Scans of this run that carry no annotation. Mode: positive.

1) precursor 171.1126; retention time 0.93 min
strong (>30%): 171.114
medium (5-30%): 84.960 86.094 98.094 106.984 114.091 115.037 115.051 130.035 132.003 135.049 142.064 143.121 150.021 151.028 154.046 167.010
weak (<5%): 81.068 117.059 126.095

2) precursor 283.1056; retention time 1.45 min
strong (>30%): 283.109
medium (5-30%): 84.049 84.078 86.099 87.097 88.033 116.068 120.078 122.071 125.097 126.089 129.100 155.084 183.145 193.090 197.029 220.118 239.145 240.996 244.166 259.186 263.037

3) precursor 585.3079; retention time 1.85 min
strong (>30%): 368.181 368.685
medium (5-30%): 195.087 227.136 265.087 273.127 283.095 285.052 301.112 329.104 360.159 361.181 369.180 377.191 414.195 472.244 472.747
weak (<5%): 183.149 264.120 347.111 359.177 362.194

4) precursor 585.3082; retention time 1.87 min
strong (>30%): 368.184
medium (5-30%): 86.059 110.071 120.082 227.141 247.086 255.120 264.119 265.086 283.102 301.103 312.091 319.121 329.096 359.673 360.161 360.667 368.686 369.184 405.720 426.217 472.238

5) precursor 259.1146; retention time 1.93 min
strong (>30%): 259.115
medium (5-30%): 81.044 84.077 85.065 91.053 103.053 112.085 115.080 116.061 120.074 131.113 137.077 142.108 156.084 186.066 218.143 219.106 225.160 229.164 230.957 233.970 241.150

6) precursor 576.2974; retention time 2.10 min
strong (>30%): 110.071 314.172 428.214 576.296
medium (5-30%): 120.079 126.054 155.091 198.122 217.086 217.119 226.120 229.156 235.117 245.129 266.123 315.172 331.162 363.176 419.724 420.222 468.244 573.314

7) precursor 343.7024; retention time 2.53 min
strong (>30%): 142.096 214.130 229.154
medium (5-30%): 112.086 120.080 127.085 155.081 156.094 157.108 169.107 183.148 186.134 197.103 217.133 230.158 311.183
weak (<5%): 113.070 140.080 154.096 215.132 216.133

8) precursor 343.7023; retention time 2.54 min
strong (>30%): 142.097 214.129 229.154
medium (5-30%): 112.086 120.080 127.085 155.081 156.094 157.107 169.108 183.149 186.134 197.103 217.133 230.157 311.182
weak (<5%): 154.096 215.131

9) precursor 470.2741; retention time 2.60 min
strong (>30%): 229.154
medium (5-30%): 127.085 155.081 169.133 230.157 342.203 342.705 356.200 390.729 404.727 405.227 410.250
weak (<5%): 86.096 112.087 132.081 169.110 183.148 239.152 356.701 391.232 439.278 467.271

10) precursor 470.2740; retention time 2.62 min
strong (>30%): 229.155
medium (5-30%): 86.096 127.086 155.081 169.131 217.131 230.158 342.203 342.704 356.200 390.728 404.725 405.230 410.252
weak (<5%): 120.078 152.082 226.154 254.155 283.169 382.253 391.231

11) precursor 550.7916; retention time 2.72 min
strong (>30%): 136.075 230.113
medium (5-30%): 120.080 127.085 155.081 183.149 213.087 217.133 231.115 235.144 245.128 263.138 337.223 365.218
weak (<5%): 86.096 116.070 133.061 240.172 252.133 360.192 366.221 399.202

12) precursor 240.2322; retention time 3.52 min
strong (>30%): 240.234
medium (5-30%): 83.084 85.064 85.100 95.067 96.084 97.098 102.045 116.049 116.988 123.114 144.997 177.165 183.040 197.100 197.129 209.105 218.866 238.153
weak (<5%): 193.103

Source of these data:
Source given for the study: Homo sapiens
Instrument: maXis
This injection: strain: Lactobacillus jensenii EX849587VC03; setting: anaerobic; extract: SPE, 100% methanol elution; material: culture supernatant; method: C18 reverse phase, positive ESI, maXis Impact HD; medium: brain heart infusion broth
Dataset: HMP cultures full set
MassIVE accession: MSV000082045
